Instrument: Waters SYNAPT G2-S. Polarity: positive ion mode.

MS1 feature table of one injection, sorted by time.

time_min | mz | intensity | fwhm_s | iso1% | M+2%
9.90 | 371.226 | 4.4e2 | 8 | - | -
9.90 | 717.503 | 4.3e2 | 28 | - | -
9.90 | 479.334 | 4.1e2 | 20 | - | -
9.90 | 527.245 | 3.9e2 | 51 | - | -
9.91 | 368.425 | 6.5e3 | 8 | 23 | -
9.91 | 419.373 | 2.9e3 | 3 | - | -
9.91 | 524.452 | 2.5e3 | 3 | - | -
9.91 | 353.303 | 1.4e3 | 3 | - | -
9.91 | 761.220 | 7.2e2 | 32 | - | -
9.91 | 424.997 | 4.1e2 | 41 | - | -
9.95 | 149.024 | 3.9e3 | 6 | - | -
9.95 | 391.284 | 1.7e3 | 4 | - | -
9.95 | 167.034 | 1.0e3 | 5 | - | -
9.95 | 355.287 | 9.5e2 | 11 | - | -
9.95 | 1078.812 | 6.6e2 | 5 | - | -
9.95 | 217.105 | 5.2e2 | 43 | - | -
9.95 | 820.564 | 4.1e2 | 29 | - | -
9.98 | 409.271 | 4.2e3 | 4 | - | -
9.98 | 548.426 | 2.1e3 | 6 | 60 | -
9.98 | 786.591 | 1.0e3 | 4 | - | -
9.98 | 761.571 | 4.5e2 | 31 | - | -
9.98 | 339.053 | 4.4e2 | 18 | - | -
9.98 | 473.312 | 4.3e2 | 8 | - | -
9.98 | 743.522 | 4.0e2 | 13 | - | -
9.98 | 436.037 | 3.8e2 | 24 | - | -
9.99 | 759.222 | 1.6e3 | 24 | - | -
9.99 | 539.912 | 9.5e2 | 6 | 62 | -
10.01 | 913.746 | 2.8e3 | 21 | 60 | -
10.01 | 908.795 | 2.5e3 | 4 | - | -
10.01 | 698.593 | 9.0e2 | 8 | 59 | -
10.01 | 733.573 | 8.9e2 | 20 | 48 | -
10.01 | 663.462 | 5.2e2 | 7 | - | -
10.01 | 712.607 | 5.0e2 | 16 | - | -
10.01 | 654.597 | 5.0e2 | 12 | - | -
10.01 | 910.800 | 4.8e2 | 12 | - | -
10.01 | 712.644 | 4.8e2 | 21 | - | -
10.01 | 814.567 | 4.8e2 | 11 | - | -
10.01 | 932.724 | 4.4e2 | 21 | - | -
10.01 | 484.254 | 4.1e2 | 91 | - | -
10.01 | 742.616 | 3.9e2 | 29 | 74 | -
